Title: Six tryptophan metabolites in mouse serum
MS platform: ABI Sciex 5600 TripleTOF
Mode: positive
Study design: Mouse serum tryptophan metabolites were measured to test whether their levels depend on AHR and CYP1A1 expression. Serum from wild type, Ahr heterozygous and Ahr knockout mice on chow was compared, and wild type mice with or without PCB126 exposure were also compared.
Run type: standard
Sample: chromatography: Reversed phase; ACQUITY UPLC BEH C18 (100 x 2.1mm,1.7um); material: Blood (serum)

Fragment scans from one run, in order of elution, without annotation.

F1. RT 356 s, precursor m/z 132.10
peak,m/z (Th),I(rel)
1,90.9023,100
2,72.9330,39
3,71.9282,24
4,73.9361,24
5,55.9345,17
6,62.9285,17
7,89.9396,15
8,90.9405,10
9,103.9575,9

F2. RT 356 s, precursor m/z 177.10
peak,m/z (Th),I(rel)
1,149.0267,100
2,96.9605,77
3,158.9634,69
4,94.8996,46
5,72.9347,44
6,59.9291,36
7,135.9294,32
8,71.9266,26
9,118.0843,25
10,107.9105,24
11,55.9356,23
12,93.0322,23
13,59.0483,18
14,90.9019,15
15,65.0383,6

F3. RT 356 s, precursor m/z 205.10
peak,m/z (Th),I(rel)
1,158.9744,100
2,186.9670,72
3,149.0251,64
4,132.0451,60
5,130.9221,42
6,72.9334,36
7,176.9854,21
8,77.0337,21
9,62.9852,12
10,55.9393,12
11,175.9746,7
12,91.0628,5

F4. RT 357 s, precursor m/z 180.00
peak,m/z (Th),I(rel)
1,108.0811,100

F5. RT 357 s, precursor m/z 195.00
peak,m/z (Th),I(rel)
1,149.0774,100
2,163.0712,61
3,136.0427,36
4,135.0460,27
5,136.0591,18

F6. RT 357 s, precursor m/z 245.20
peak,m/z (Th),I(rel)
1,204.0393,100

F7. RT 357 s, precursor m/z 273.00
peak,m/z (Th),I(rel)
1,231.9942,100
2,187.9962,67
3,155.0348,51
4,141.0536,39
5,131.0828,28
6,188.0088,22

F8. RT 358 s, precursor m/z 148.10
peak,m/z (Th),I(rel)
1,75.0225,100
2,72.9331,99
3,61.9271,91

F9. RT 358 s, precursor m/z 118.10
peak,m/z (Th),I(rel)
1,58.0646,100
2,72.9369,54
3,71.9282,26
4,59.0724,20
5,55.9336,14
6,76.9324,7
7,89.9401,6

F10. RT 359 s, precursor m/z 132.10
peak,m/z (Th),I(rel)
1,90.9026,100
2,72.9369,74
3,73.9364,41
4,55.9347,30
5,89.9374,27
6,103.9593,17
7,71.9287,16
8,90.9401,16
9,62.9278,11
10,56.9377,4

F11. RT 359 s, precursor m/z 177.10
peak,m/z (Th),I(rel)
1,149.0242,100
2,159.0804,76
3,117.9334,70
4,135.9272,42
5,72.9353,40
6,65.0353,34
7,57.9337,33
8,118.0866,31
9,77.0365,28
10,135.9207,25
11,94.8988,24
12,55.9339,21
13,121.0330,16
14,96.9617,14
15,79.0524,13
16,56.9430,11
17,159.0427,9

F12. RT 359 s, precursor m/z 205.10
peak,m/z (Th),I(rel)
1,149.0253,100
2,158.9771,81
3,186.9777,52
4,72.9362,43
5,149.0964,31
6,100.9309,25
7,132.0413,22
8,104.0453,19
9,55.9330,14
